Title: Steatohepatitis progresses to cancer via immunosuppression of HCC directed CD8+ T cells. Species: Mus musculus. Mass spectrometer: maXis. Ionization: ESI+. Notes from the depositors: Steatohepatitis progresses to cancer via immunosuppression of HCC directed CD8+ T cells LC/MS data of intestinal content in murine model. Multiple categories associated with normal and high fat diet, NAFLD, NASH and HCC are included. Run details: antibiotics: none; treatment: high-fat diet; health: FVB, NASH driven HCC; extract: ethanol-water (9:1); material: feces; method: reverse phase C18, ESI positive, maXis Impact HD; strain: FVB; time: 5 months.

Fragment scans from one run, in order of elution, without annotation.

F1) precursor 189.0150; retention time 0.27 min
(189.0149 | 100)
(184.0146 | 15)
(132.1005 | 12)
(108.0595 | 12)
(175.9971 | 12)
(171.1466 | 11)
(96.9235 | 10)
(112.0073 | 10)
(104.9999 | 10)
(182.0961 | 10)
(95.0553 | 9)
(138.9870 | 9)
(186.0043 | 9)
(102.0528 | 8)
(144.1413 | 8)
(161.0247 | 8)
(162.0605 | 8)
(182.0009 | 8)
(116.0726 | 8)
(162.0034 | 7)
(84.9643 | 7)
(120.0025 | 7)
(173.0272 | 7)
(171.0742 | 7)
(183.9918 | 7)
(142.0324 | 6)
(143.9934 | 6)
(122.9226 | 5)

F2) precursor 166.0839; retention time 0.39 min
(120.0802 | 100)
(166.0834 | 52)
(84.9600 | 26)
(125.9853 | 10)
(121.0823 | 8)
(162.0073 | 8)
(143.9949 | 7)
(123.0428 | 7)
(149.0564 | 6)
(119.0473 | 5)
(131.0487 | 5)
(142.0343 | 4)
(120.9803 | 4)
(124.0470 | 3)
(107.0498 | 3)
(160.0363 | 3)

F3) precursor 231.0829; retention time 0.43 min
(213.0900 | 100)
(132.1019 | 84)
(213.0828 | 73)
(206.0469 | 64)
(176.0181 | 54)
(116.0726 | 49)
(115.0677 | 47)
(202.9928 | 47)
(215.0852 | 47)
(98.9752 | 46)
(100.0234 | 44)
(84.9611 | 43)
(110.0720 | 43)
(185.0535 | 43)
(201.9733 | 43)
(187.0531 | 41)
(220.0098 | 41)
(220.0273 | 41)
(131.9742 | 40)
(209.0033 | 40)
(147.0115 | 39)
(207.0629 | 39)
(86.0999 | 37)
(184.0962 | 37)
(186.0272 | 37)
(91.0532 | 36)
(173.0296 | 36)
(188.0965 | 36)

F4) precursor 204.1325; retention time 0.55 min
(204.1338 | 100)
(138.0572 | 16)
(158.1252 | 13)
(144.0660 | 13)
(186.0750 | 12)
(86.0963 | 9)
(181.0039 | 8)
(118.0834 | 7)
(126.0537 | 7)
(173.0940 | 6)
(181.9513 | 6)
(185.1288 | 6)
(186.1187 | 5)
(140.0569 | 5)
(114.0888 | 5)
(185.0188 | 5)
(159.1179 | 5)
(193.0351 | 5)
(133.0351 | 4)
(193.0059 | 4)
(200.9847 | 4)
(158.0625 | 4)
(200.0217 | 4)
(98.0585 | 4)
(139.0715 | 3)
(176.0132 | 3)
(134.0821 | 3)
(134.9946 | 3)

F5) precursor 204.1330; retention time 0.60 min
(204.1337 | 100)
(158.1246 | 18)
(138.0540 | 9)
(186.0723 | 8)
(118.0855 | 7)
(126.0538 | 7)
(168.0630 | 6)
(144.0643 | 5)
(175.0290 | 5)
(179.0183 | 4)
(119.0900 | 4)
(129.1046 | 4)
(98.9756 | 4)
(169.0583 | 3)
(101.0225 | 3)
(159.1295 | 3)
(186.1136 | 3)
(98.0557 | 3)
(116.0176 | 3)
(180.0255 | 3)
(84.0859 | 3)
(96.0412 | 3)
(158.0824 | 3)
(185.1264 | 3)
(100.0752 | 3)
(104.0727 | 3)
(146.0298 | 3)
(180.9993 | 3)

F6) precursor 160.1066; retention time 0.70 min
(160.1071 | 100)
(100.0757 | 9)
(141.9801 | 7)
(83.0242 | 6)
(118.0673 | 6)
(141.9620 | 6)
(97.0519 | 5)
(101.0597 | 5)
(97.9690 | 5)
(142.9594 | 5)
(143.0190 | 5)
(98.9755 | 4)
(143.0711 | 4)
(149.0644 | 4)
(84.9608 | 4)
(113.9647 | 3)
(124.9690 | 2)
(130.0376 | 2)

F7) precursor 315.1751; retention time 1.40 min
(315.1732 | 100)
(217.1179 | 34)
(200.1097 | 28)
(272.1764 | 26)
(255.1430 | 25)
(129.1051 | 22)
(273.1649 | 18)
(116.0722 | 16)
(299.1570 | 16)
(248.0210 | 15)
(298.1504 | 15)
(163.0527 | 15)
(112.0865 | 14)
(85.0291 | 13)
(183.0840 | 13)
(195.1073 | 12)
(197.1161 | 12)
(313.1638 | 12)
(192.1074 | 12)
(271.7599 | 12)
(152.0713 | 12)
(239.0746 | 12)
(168.0640 | 11)
(249.0499 | 11)
(299.1117 | 11)
(140.0389 | 11)
(238.1213 | 11)
(300.1534 | 11)

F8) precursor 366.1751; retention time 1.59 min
(123.0543 | 100)
(366.1722 | 78)
(251.1113 | 76)
(364.1604 | 24)
(159.0687 | 17)
(101.0733 | 16)
(252.1146 | 16)
(345.0533 | 13)
(223.1131 | 13)
(299.0555 | 11)
(359.0653 | 10)
(265.1118 | 9)
(160.0686 | 9)
(213.1222 | 9)
(279.1379 | 9)
(214.0872 | 8)
(226.1197 | 8)
(133.0371 | 8)
(146.0574 | 8)
(186.0842 | 8)
(102.0582 | 8)
(150.0925 | 8)
(180.0495 | 8)
(187.0936 | 8)
(283.0277 | 8)
(219.0265 | 7)
(276.0878 | 7)
(122.0721 | 7)

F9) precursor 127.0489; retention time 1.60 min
(127.0469 | 100)
(102.9698 | 14)
(104.0658 | 6)
(124.0849 | 6)
(110.0003 | 6)
(85.9612 | 4)
(98.9738 | 4)
(81.0344 | 4)
(82.0316 | 4)

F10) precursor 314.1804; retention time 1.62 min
(314.1813 | 100)
(116.0706 | 32)
(255.1359 | 22)
(217.1179 | 18)
(215.1367 | 10)
(186.0856 | 8)
(182.0895 | 8)
(312.1548 | 7)
(200.1736 | 6)
(142.0992 | 6)
(312.1900 | 6)
(156.0738 | 5)
(84.0827 | 5)
(171.1112 | 5)
(158.0802 | 5)
(129.1016 | 4)
(197.1240 | 4)
(127.0868 | 4)
(199.1181 | 4)
(173.0888 | 4)
(198.0862 | 4)
(213.1199 | 3)
(128.0736 | 3)
(138.0714 | 3)
(147.1140 | 3)
(154.1068 | 3)
(295.1459 | 3)
(123.0883 | 3)

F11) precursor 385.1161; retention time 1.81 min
(190.0594 | 100)
(112.0511 | 37)
(367.1110 | 30)
(383.1907 | 22)
(385.1186 | 20)
(147.0564 | 16)
(256.0619 | 14)
(383.1372 | 13)
(159.0852 | 10)
(113.0569 | 9)
(129.1053 | 8)
(173.0904 | 8)
(173.1288 | 8)
(119.0557 | 7)
(275.1094 | 7)
(213.1207 | 7)
(224.0464 | 7)
(366.1075 | 7)
(144.0632 | 7)
(365.1931 | 7)
(215.1326 | 7)
(321.0962 | 6)
(370.2137 | 6)
(155.1214 | 6)
(86.0976 | 6)
(370.1868 | 6)
(257.1239 | 6)
(270.1159 | 6)

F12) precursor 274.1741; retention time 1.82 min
(143.0815 | 100)
(115.0884 | 90)
(129.1002 | 60)
(132.1016 | 60)
(203.1381 | 59)
(130.0827 | 56)
(157.0980 | 49)
(175.1056 | 47)
(171.1090 | 43)
(86.0977 | 35)
(215.1027 | 32)
(116.0702 | 30)
(201.1251 | 27)
(84.0435 | 26)
(121.0635 | 24)
(194.0845 | 23)
(200.1421 | 22)
(212.0726 | 21)
(258.1521 | 21)
(211.0512 | 20)
(256.1569 | 20)
(118.0405 | 20)
(158.0843 | 19)
(144.0836 | 18)
(272.1385 | 18)
(136.0827 | 17)
(143.9576 | 17)
(211.1632 | 17)

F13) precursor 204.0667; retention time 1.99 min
(204.0653 | 100)
(130.0859 | 28)
(110.0591 | 26)
(176.0724 | 22)
(129.1015 | 22)
(136.0742 | 19)
(130.0455 | 18)
(158.0614 | 18)
(123.0810 | 17)
(147.0632 | 14)
(196.1109 | 14)
(160.0388 | 13)
(104.0519 | 13)
(95.0837 | 11)
(177.1172 | 11)
(84.0792 | 10)
(105.0369 | 10)
(158.1197 | 10)
(200.1536 | 10)
(87.0221 | 9)
(188.0664 | 9)
(119.0477 | 9)
(118.0674 | 9)
(148.1192 | 9)
(178.0480 | 9)
(181.0432 | 9)
(183.1059 | 9)
(121.0869 | 8)

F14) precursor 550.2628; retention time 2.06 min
(550.2604 | 100)
(235.0806 | 43)
(304.1023 | 29)
(322.1126 | 26)
(435.1996 | 20)
(417.1855 | 14)
(190.0595 | 10)
(547.2927 | 10)
(407.2036 | 8)
(217.0706 | 6)
(548.2590 | 6)
(165.0748 | 6)
(213.1178 | 5)
(120.0803 | 5)
(323.1240 | 5)
(389.1886 | 5)
(173.1273 | 5)
(548.2955 | 4)
(294.1171 | 4)
(116.0725 | 4)
(313.1521 | 4)
(453.2123 | 4)
(346.1100 | 4)
(418.1877 | 4)
(205.0932 | 3)
(408.1925 | 3)
(199.1370 | 3)
(353.1533 | 3)

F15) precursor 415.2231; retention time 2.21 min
(415.2273 | 100)
(413.1784 | 17)
(413.2304 | 13)
(187.0702 | 13)
(116.0711 | 12)
(300.1543 | 11)
(286.1421 | 11)
(231.1695 | 10)
(215.1417 | 10)
(413.2718 | 9)
(396.1430 | 9)
(86.0983 | 9)
(132.1027 | 8)
(285.1526 | 8)
(201.1213 | 8)
(200.1355 | 7)
(230.1555 | 7)
(112.0884 | 7)
(196.0814 | 7)
(187.1052 | 7)
(256.1351 | 6)
(229.1207 | 6)
(298.1752 | 6)
(207.0788 | 5)
(203.1352 | 5)
(189.1271 | 5)
(235.1114 | 5)
(311.1641 | 5)

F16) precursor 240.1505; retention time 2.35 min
(240.1507 | 100)
(175.1169 | 35)
(86.1005 | 30)
(110.0717 | 28)
(84.0825 | 26)
(197.1275 | 24)
(116.0660 | 23)
(120.0836 | 23)
(234.1114 | 23)
(223.1468 | 20)
(175.0875 | 19)
(234.1367 | 17)
(166.0553 | 16)
(129.1010 | 15)
(174.0479 | 14)
(184.1036 | 13)
(209.0597 | 13)
(221.0189 | 13)
(122.0651 | 13)
(133.0770 | 13)
(164.0672 | 13)
(195.0902 | 13)
(205.0493 | 13)
(100.0481 | 12)
(165.1342 | 12)
(169.0690 | 12)
(205.0200 | 12)
(227.0664 | 12)

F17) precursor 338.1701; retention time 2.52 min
(86.0973 | 100)
(191.1171 | 96)
(208.0420 | 89)
(171.1123 | 58)
(296.1564 | 55)
(120.0785 | 45)
(254.1512 | 45)
(143.1170 | 43)
(84.0821 | 42)
(338.1724 | 39)
(129.1025 | 37)
(193.0973 | 35)
(193.0176 | 32)
(336.1294 | 32)
(211.1487 | 31)
(336.1934 | 30)
(175.1174 | 28)
(278.1436 | 27)
(319.1551 | 27)
(292.0475 | 27)
(116.0676 | 26)
(130.0480 | 25)
(283.1680 | 25)
(159.0880 | 25)
(217.0917 | 24)
(166.0858 | 24)
(169.1316 | 24)
(182.0847 | 23)

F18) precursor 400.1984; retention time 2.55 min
(400.1952 | 100)
(229.1550 | 32)
(110.0714 | 27)
(116.0718 | 24)
(263.1359 | 24)
(86.0985 | 18)
(120.0800 | 18)
(382.1928 | 14)
(398.2179 | 13)
(235.1152 | 12)
(398.1639 | 12)
(215.1400 | 11)
(199.1080 | 10)
(84.0791 | 9)
(233.1345 | 9)
(260.1370 | 9)
(341.1519 | 9)
(385.2114 | 9)
(130.0511 | 9)
(166.0918 | 9)
(187.1451 | 9)
(227.0943 | 8)
(117.0736 | 8)
(159.0930 | 8)
(213.1234 | 8)
(273.1851 | 8)
(202.0533 | 7)
(136.0764 | 7)

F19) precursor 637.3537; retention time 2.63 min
(314.1690 | 100)
(635.3353 | 27)
(637.3498 | 26)
(217.1179 | 22)
(315.1706 | 11)
(324.1873 | 7)
(211.1064 | 6)
(296.1574 | 5)
(362.2071 | 4)
(617.3204 | 4)
(218.1236 | 4)
(86.0988 | 4)
(212.1058 | 3)

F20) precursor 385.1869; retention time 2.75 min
(385.1851 | 100)
(155.0813 | 35)
(383.2234 | 34)
(263.1362 | 31)
(268.1669 | 20)
(127.0881 | 17)
(116.0702 | 16)
(123.0532 | 16)
(366.2014 | 14)
(86.0981 | 14)
(240.1669 | 13)
(348.1823 | 13)
(126.0233 | 9)
(130.0872 | 9)
(367.2058 | 9)
(383.2880 | 8)
(157.1371 | 8)
(231.1675 | 8)
(120.0783 | 8)
(205.1591 | 8)
(269.1683 | 7)
(129.0997 | 7)
(110.0676 | 7)
(229.1551 | 7)
(343.1353 | 6)
(171.0874 | 6)
(185.0547 | 6)
(213.1261 | 6)

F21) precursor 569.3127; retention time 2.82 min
(569.3156 | 100)
(230.1113 | 17)
(567.3043 | 6)
(567.2538 | 4)
(213.1215 | 4)
(566.2872 | 4)
(567.1962 | 4)
(567.1660 | 3)
(133.0601 | 3)
(253.1507 | 3)
(229.1527 | 3)
(243.1493 | 3)
(314.1708 | 3)
(284.1591 | 2)
(291.1676 | 2)
(326.1692 | 2)
(566.3638 | 2)
(130.0635 | 2)
(344.1816 | 2)
(211.1482 | 2)
(353.2014 | 2)
(412.2272 | 2)
(482.1968 | 2)
(200.1206 | 2)
(132.0813 | 2)
(183.0931 | 2)
(296.1777 | 2)
(435.6795 | 2)

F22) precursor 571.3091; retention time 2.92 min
(571.3036 | 100)
(229.1503 | 98)
(200.1374 | 53)
(344.1812 | 39)
(343.1619 | 23)
(228.1319 | 22)
(215.1387 | 18)
(230.1345 | 18)
(569.2234 | 14)
(247.1100 | 14)
(568.2350 | 14)
(213.0858 | 13)
(166.0931 | 12)
(183.1113 | 12)
(213.1201 | 12)
(168.1264 | 11)
(229.1193 | 11)
(284.1252 | 11)
(569.7697 | 10)
(422.1654 | 10)
(569.3219 | 10)
(286.1222 | 10)
(555.3152 | 10)
(569.2631 | 10)
(269.1532 | 9)
(185.0874 | 9)
(196.1515 | 9)
(255.1671 | 9)

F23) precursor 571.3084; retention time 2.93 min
(229.1533 | 100)
(571.3065 | 87)
(569.3240 | 39)
(230.1497 | 32)
(344.1746 | 27)
(345.1862 | 22)
(343.1512 | 22)
(319.1577 | 21)
(187.1085 | 19)
(568.2802 | 19)
(213.1190 | 19)
(166.0848 | 18)
(326.1289 | 18)
(201.1311 | 17)
(185.0921 | 16)
(215.1344 | 16)
(387.1840 | 15)
(84.0429 | 15)
(517.2885 | 15)
(569.2186 | 15)
(199.1842 | 15)
(116.0726 | 14)
(200.1294 | 14)
(253.1393 | 14)
(297.1526 | 14)
(565.2455 | 14)
(569.8007 | 13)
(400.2260 | 13)

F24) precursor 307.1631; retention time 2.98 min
(307.1603 | 100)
(164.0683 | 93)
(138.0897 | 86)
(182.0777 | 83)
(289.1506 | 56)
(291.1701 | 46)
(136.0771 | 41)
(152.0720 | 27)
(110.0738 | 27)
(269.1858 | 26)
(124.0751 | 25)
(290.1577 | 25)
(184.0924 | 21)
(116.0676 | 19)
(292.1754 | 18)
(129.1037 | 17)
(166.0845 | 16)
(287.1953 | 15)
(137.0764 | 14)
(201.0481 | 14)
(193.1028 | 13)
(187.1326 | 13)
(287.1393 | 13)
(233.1282 | 12)
(243.1318 | 12)
(273.1692 | 12)
(159.1134 | 12)
(246.1040 | 12)

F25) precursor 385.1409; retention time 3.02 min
(303.1683 | 100)
(180.1008 | 86)
(304.1726 | 20)
(124.0759 | 9)
(181.1031 | 8)
(383.2870 | 6)
(86.0976 | 4)
(120.0788 | 3)

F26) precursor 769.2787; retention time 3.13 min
(303.1669 | 100)
(180.1014 | 81)
(385.1404 | 23)
(304.1706 | 19)
(605.3399 | 15)
(181.1024 | 11)
(687.3087 | 10)
(410.1641 | 9)
(325.1487 | 5)
(411.1776 | 4)
(388.1816 | 4)
(767.4185 | 4)
(132.0127 | 3)
(386.1536 | 3)
(377.1325 | 3)
(124.0779 | 3)
(682.3389 | 3)

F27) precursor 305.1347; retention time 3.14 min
(305.1337 | 100)
(180.1011 | 41)
(303.1702 | 7)
(86.0969 | 5)
(233.1597 | 4)
(181.1082 | 4)
(121.0872 | 4)
(120.0841 | 4)
(146.1047 | 4)
(138.0897 | 3)
(289.2140 | 3)
(173.0907 | 3)
(271.2081 | 3)
(177.1294 | 3)
(133.0662 | 3)
(286.1905 | 3)
(241.1999 | 3)
(253.1920 | 3)
(303.1420 | 2)
(213.1242 | 2)
(203.1321 | 2)
(206.0922 | 2)
(171.1156 | 2)
(245.1293 | 2)
(124.0738 | 2)
(218.0900 | 2)
(261.0544 | 2)
(130.0848 | 2)

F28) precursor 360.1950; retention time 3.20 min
(229.1548 | 100)
(360.1983 | 70)
(86.0992 | 64)
(227.1741 | 54)
(199.1783 | 45)
(229.0968 | 39)
(201.1068 | 38)
(216.0987 | 37)
(244.0932 | 34)
(129.1017 | 29)
(215.1340 | 28)
(197.1339 | 28)
(331.1696 | 27)
(340.1559 | 26)
(231.0743 | 25)
(166.0620 | 24)
(353.2192 | 24)
(116.0706 | 23)
(120.0813 | 23)
(358.2656 | 22)
(245.1248 | 21)
(126.0201 | 19)
(217.1143 | 19)
(132.0997 | 18)
(177.0141 | 18)
(100.0781 | 17)
(341.1562 | 17)
(138.0924 | 16)

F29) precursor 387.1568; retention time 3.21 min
(180.1012 | 100)
(305.1835 | 31)
(181.1036 | 12)
(306.1859 | 10)
(116.0710 | 9)
(273.1235 | 6)
(385.1310 | 6)
(303.1704 | 5)
(385.2118 | 5)
(86.0982 | 5)
(385.1615 | 4)
(245.1254 | 3)
(173.1270 | 3)
(138.0901 | 3)

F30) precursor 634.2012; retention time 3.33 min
(536.2355 | 100)
(534.2205 | 34)
(537.2366 | 26)
(500.2152 | 8)
(535.2184 | 8)
(554.2402 | 8)
(518.2318 | 6)
(552.2299 | 6)
(632.1921 | 3)
(540.2318 | 3)

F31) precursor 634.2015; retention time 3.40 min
(536.2346 | 100)
(537.2383 | 22)
(554.2456 | 14)
(500.2191 | 13)
(518.2225 | 9)
(538.2379 | 6)
(519.2209 | 4)
(501.2120 | 3)
(539.2357 | 3)
(555.2482 | 3)

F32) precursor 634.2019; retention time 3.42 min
(536.2336 | 100)
(537.2370 | 26)
(554.2419 | 14)
(500.2156 | 9)
(518.2219 | 8)
(538.2365 | 8)
(555.2460 | 4)
(519.2249 | 4)

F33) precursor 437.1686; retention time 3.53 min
(437.1681 | 100)
(378.0942 | 59)
(420.1366 | 27)
(326.2026 | 21)
(379.0975 | 18)
(183.1492 | 15)
(435.2533 | 15)
(421.1413 | 15)
(306.0511 | 13)
(229.1512 | 12)
(130.0509 | 11)
(211.1412 | 11)
(237.1498 | 10)
(418.1982 | 9)
(162.0195 | 8)
(316.0544 | 8)
(324.2228 | 8)
(435.3006 | 7)
(349.0705 | 7)
(322.0858 | 7)
(125.0916 | 6)
(201.1280 | 6)
(318.0454 | 6)
(348.0778 | 6)
(368.1072 | 6)
(434.2746 | 6)
(435.2014 | 6)
(124.0777 | 6)

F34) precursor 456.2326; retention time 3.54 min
(116.0699 | 100)
(341.1688 | 45)
(456.2365 | 12)
(214.1063 | 9)
(196.0982 | 8)
(313.1742 | 6)
(117.0754 | 5)
(454.2227 | 5)
(342.1674 | 5)
(454.2543 | 4)
(154.1175 | 4)
(185.1635 | 4)
(168.1004 | 4)
(237.1547 | 4)
(215.1363 | 4)
(213.1394 | 4)
(230.1580 | 3)
(441.0227 | 3)
(453.2141 | 3)

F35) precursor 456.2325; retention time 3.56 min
(116.0703 | 100)
(341.1675 | 53)
(456.2311 | 14)
(215.1409 | 10)
(342.1724 | 8)
(313.1763 | 8)
(117.0720 | 7)
(454.2631 | 6)
(263.1357 | 5)
(182.1179 | 5)
(453.1995 | 5)
(168.1029 | 5)
(214.1056 | 5)
(454.2166 | 5)
(196.0970 | 4)
(137.0948 | 4)
(221.1428 | 4)
(229.1563 | 4)
(245.1845 | 4)
(152.0771 | 4)
(162.0213 | 4)
(154.0616 | 3)
(241.1943 | 3)

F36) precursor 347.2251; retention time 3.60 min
(329.2149 | 100)
(253.1938 | 58)
(277.2097 | 48)
(254.2019 | 43)
(110.0703 | 35)
(271.2047 | 35)
(328.1201 | 34)
(205.1247 | 32)
(239.1754 | 31)
(257.1837 | 31)
(275.2002 | 29)
(149.0928 | 29)
(147.0771 | 27)
(155.0825 | 27)
(161.1288 | 25)
(179.1056 | 24)
(229.1436 | 24)
(113.0961 | 23)
(171.1143 | 23)
(303.1967 | 23)
(330.2158 | 23)
(207.1172 | 22)
(306.2020 | 21)
(311.2097 | 21)
(236.8001 | 20)
(259.0478 | 20)
(331.1951 | 20)
(119.0840 | 19)

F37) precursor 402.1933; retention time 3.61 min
(130.0493 | 100)
(400.2298 | 33)
(302.1070 | 30)
(221.1519 | 29)
(237.1472 | 26)
(116.0747 | 25)
(131.0872 | 24)
(193.1059 | 23)
(164.0419 | 21)
(291.2016 | 21)
(283.1550 | 19)
(402.1968 | 19)
(202.1333 | 18)
(367.2276 | 17)
(181.1398 | 17)
(383.2311 | 16)
(400.3109 | 16)
(260.1012 | 15)
(239.1667 | 14)
(384.1767 | 14)
(135.1229 | 14)
(274.2145 | 13)
(191.1432 | 13)
(211.1064 | 13)
(223.0777 | 13)
(271.1077 | 13)
(121.0791 | 12)
(232.1020 | 12)

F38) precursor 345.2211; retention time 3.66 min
(230.1149 | 100)
(229.1495 | 60)
(202.1227 | 54)
(345.2213 | 32)
(251.1458 | 29)
(135.0788 | 24)
(293.2207 | 23)
(329.2005 | 23)
(193.1595 | 20)
(110.0684 | 19)
(178.1288 | 18)
(309.2026 | 17)
(149.1308 | 16)
(205.1244 | 16)
(107.0845 | 15)
(253.1925 | 15)
(223.1471 | 15)
(161.1340 | 14)
(93.0694 | 13)
(135.9876 | 13)
(209.0777 | 13)
(231.1139 | 13)
(86.0985 | 12)
(129.0689 | 12)
(166.0712 | 12)
(203.1313 | 12)
(271.2004 | 12)
(309.1745 | 12)

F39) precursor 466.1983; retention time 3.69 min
(180.1005 | 100)
(303.1697 | 92)
(343.1646 | 24)
(344.1721 | 24)
(181.1039 | 13)
(124.0754 | 12)
(304.1732 | 12)
(285.1593 | 8)
(447.2125 | 8)
(253.1922 | 7)
(447.3083 | 6)
(463.2606 | 6)
(464.2944 | 6)
(270.1358 | 6)
(329.1551 | 5)
(267.1725 | 5)
(464.1864 | 5)
(158.1099 | 5)
(464.2783 | 5)
(86.0969 | 5)
(138.0909 | 5)
(293.2034 | 5)
(287.1945 | 5)
(147.1196 | 5)
(210.0811 | 5)
(403.2267 | 4)
(271.2065 | 4)
(411.2915 | 4)

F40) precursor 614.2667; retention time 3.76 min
(462.2683 | 100)
(520.2684 | 73)
(498.2857 | 57)
(337.2521 | 42)
(148.0032 | 37)
(502.2567 | 27)
(395.2522 | 25)
(227.1407 | 23)
(484.2538 | 22)
(480.2763 | 20)
(499.2922 | 19)
(463.2691 | 18)
(536.2316 | 16)
(345.1735 | 15)
(612.3414 | 15)
(319.2420 | 15)
(611.3309 | 14)
(159.1138 | 14)
(338.2483 | 14)
(533.3366 | 13)
(554.2502 | 13)
(126.0196 | 12)
(268.0913 | 12)
(534.3209 | 12)
(538.2756 | 12)
(597.2603 | 12)
(552.2227 | 11)
(202.1161 | 10)

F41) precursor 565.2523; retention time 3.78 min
(163.0381 | 100)
(565.2536 | 72)
(123.0439 | 32)
(329.1019 | 18)
(149.0583 | 17)
(164.0421 | 16)
(248.1262 | 10)
(145.0262 | 10)
(562.2792 | 8)
(237.1581 | 6)
(462.2557 | 6)
(359.1548 | 6)
(337.2488 | 5)
(512.3544 | 5)
(146.0313 | 5)
(121.1044 | 5)
(330.1058 | 5)
(247.1098 | 5)
(135.0474 | 4)
(119.0499 | 4)
(151.1111 | 4)
(301.1412 | 4)
(563.2291 | 4)
(563.3380 | 4)
(115.0872 | 4)
(165.0995 | 4)
(473.2474 | 4)
(249.1196 | 4)

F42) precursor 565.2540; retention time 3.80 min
(163.0376 | 100)
(565.2508 | 80)
(123.0445 | 33)
(149.0568 | 14)
(329.0998 | 14)
(145.0264 | 11)
(121.0682 | 8)
(135.0429 | 8)
(195.1179 | 7)
(150.0571 | 7)
(164.0399 | 6)
(484.2303 | 6)
(536.2365 | 6)
(256.1653 | 5)
(209.1167 | 5)
(219.1468 | 5)
(336.2567 | 5)
(482.2341 | 5)
(528.7133 | 5)
(549.3343 | 5)
(563.3618 | 5)
(371.2765 | 4)
(550.2109 | 4)
(167.0630 | 4)
(546.8246 | 4)
(562.1900 | 4)
(462.2672 | 4)
(237.1582 | 4)

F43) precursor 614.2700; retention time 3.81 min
(498.2882 | 100)
(462.2691 | 95)
(520.2671 | 67)
(484.2501 | 55)
(533.3260 | 55)
(480.2787 | 41)
(502.2631 | 39)
(463.2654 | 36)
(593.3298 | 28)
(538.2784 | 28)
(596.2574 | 27)
(337.2551 | 25)
(485.2555 | 25)
(468.2465 | 24)
(516.2989 | 23)
(227.1442 | 22)
(148.0038 | 22)
(612.3413 | 22)
(469.2491 | 21)
(521.2666 | 20)
(481.2791 | 18)
(499.2892 | 18)
(395.2508 | 16)
(594.3232 | 16)
(611.3309 | 16)
(292.0193 | 16)
(479.1259 | 16)
(213.1651 | 15)

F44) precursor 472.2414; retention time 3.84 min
(180.0999 | 100)
(472.2431 | 76)
(303.1701 | 25)
(347.1596 | 23)
(470.2600 | 21)
(130.0483 | 18)
(245.1014 | 16)
(451.1672 | 13)
(345.1796 | 12)
(181.1045 | 11)
(247.0822 | 9)
(295.2257 | 7)
(168.0596 | 7)
(277.2140 | 7)
(171.0994 | 6)
(193.1592 | 6)
(217.0753 | 6)
(161.1257 | 5)
(177.1210 | 5)
(470.3201 | 5)
(469.8377 | 5)
(390.2218 | 4)
(131.0863 | 4)
(348.1620 | 4)
(369.1890 | 4)
(469.3043 | 4)
(149.0438 | 4)
(289.1757 | 4)

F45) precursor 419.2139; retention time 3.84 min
(180.1008 | 100)
(294.1329 | 33)
(319.2252 | 27)
(417.1898 | 21)
(419.2144 | 13)
(305.1847 | 11)
(164.0383 | 10)
(292.1164 | 10)
(255.1588 | 9)
(235.1288 | 9)
(130.0528 | 8)
(171.1172 | 8)
(401.2068 | 8)
(402.1960 | 7)
(269.1906 | 7)
(122.0266 | 6)
(166.0872 | 6)
(417.2592 | 6)
(126.0890 | 6)
(107.0488 | 5)
(181.1026 | 5)
(320.6871 | 5)
(125.0978 | 5)
(135.1151 | 5)
(194.0989 | 5)
(195.1013 | 5)
(117.0709 | 5)
(159.1147 | 5)

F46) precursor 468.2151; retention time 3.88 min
(180.1010 | 100)
(305.1837 | 34)
(295.2236 | 9)
(277.2119 | 8)
(466.2919 | 8)
(306.1865 | 8)
(303.1683 | 6)
(126.0904 | 6)
(466.1983 | 6)
(162.0177 | 6)
(465.2745 | 6)
(181.1031 | 6)
(297.1196 | 5)
(466.2473 | 5)
(124.0740 | 5)
(448.1817 | 5)
(156.0768 | 4)
(302.1610 | 4)
(179.1427 | 4)
(162.0931 | 4)
(296.2329 | 4)
(347.1624 | 4)
(411.2919 | 3)
(130.0633 | 3)
(141.0989 | 3)
(403.2184 | 3)
(389.2590 | 3)

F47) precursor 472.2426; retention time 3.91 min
(180.1009 | 100)
(472.2442 | 47)
(347.1582 | 28)
(303.1705 | 18)
(348.1621 | 9)
(181.1049 | 9)
(451.1650 | 7)
(168.0639 | 6)
(124.0756 | 5)
(351.1838 | 5)
(304.1709 | 4)
(182.1070 | 4)
(229.1574 | 3)
(369.1974 | 3)
(469.2932 | 3)
(245.0967 | 3)

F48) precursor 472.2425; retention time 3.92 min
(180.1001 | 100)
(472.2409 | 64)
(347.1577 | 29)
(303.1715 | 20)
(181.1048 | 11)
(348.1590 | 11)
(168.0661 | 9)
(451.1604 | 7)
(124.0744 | 5)
(433.1556 | 5)
(304.1741 | 4)
(470.3113 | 3)
(287.1176 | 3)
(369.1906 | 3)

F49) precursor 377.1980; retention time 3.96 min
(277.2133 | 100)
(245.1379 | 71)
(179.1422 | 52)
(358.1679 | 48)
(295.2253 | 47)
(161.1326 | 42)
(227.1260 | 37)
(209.1174 | 37)
(99.0782 | 34)
(164.0360 | 32)
(151.1115 | 29)
(117.0732 | 28)
(246.1380 | 28)
(135.1138 | 27)
(359.1258 | 26)
(375.2313 | 26)
(173.0976 | 25)
(189.1137 | 24)
(146.0274 | 20)
(250.1050 | 19)
(375.1920 | 19)
(137.0941 | 19)
(123.0514 | 18)
(135.0450 | 18)
(105.0686 | 17)
(151.0932 | 16)
(211.1349 | 16)
(213.1243 | 16)

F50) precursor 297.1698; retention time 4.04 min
(297.1670 | 100)
(126.0894 | 93)
(83.0872 | 46)
(124.0751 | 40)
(285.1546 | 40)
(211.1234 | 39)
(125.0828 | 26)
(241.1304 | 22)
(212.1274 | 20)
(271.1449 | 17)
(224.1264 | 17)
(99.0798 | 16)
(286.1592 | 16)
(164.0674 | 16)
(250.1237 | 16)
(180.0974 | 14)
(295.2097 | 14)
(136.0718 | 13)
(239.1804 | 13)
(110.0551 | 12)
(215.1443 | 12)
(193.0964 | 12)
(243.1186 | 12)
(210.1091 | 11)
(286.0886 | 11)
(187.1453 | 11)
(289.0861 | 11)
(142.0184 | 11)

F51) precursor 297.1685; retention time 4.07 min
(297.1692 | 100)
(126.0901 | 89)
(125.0804 | 86)
(124.0760 | 83)
(269.1277 | 47)
(83.0850 | 38)
(270.1306 | 31)
(295.1501 | 30)
(211.1226 | 30)
(285.1563 | 28)
(149.0977 | 23)
(287.1660 | 20)
(148.9910 | 18)
(295.2018 | 18)
(110.0590 | 18)
(242.0488 | 18)
(161.1308 | 17)
(277.2172 | 17)
(166.1235 | 17)
(240.0649 | 16)
(235.1115 | 16)
(250.1485 | 16)
(132.0769 | 15)
(215.1184 | 15)
(198.1033 | 15)
(290.1571 | 15)
(127.0940 | 14)
(295.2321 | 14)
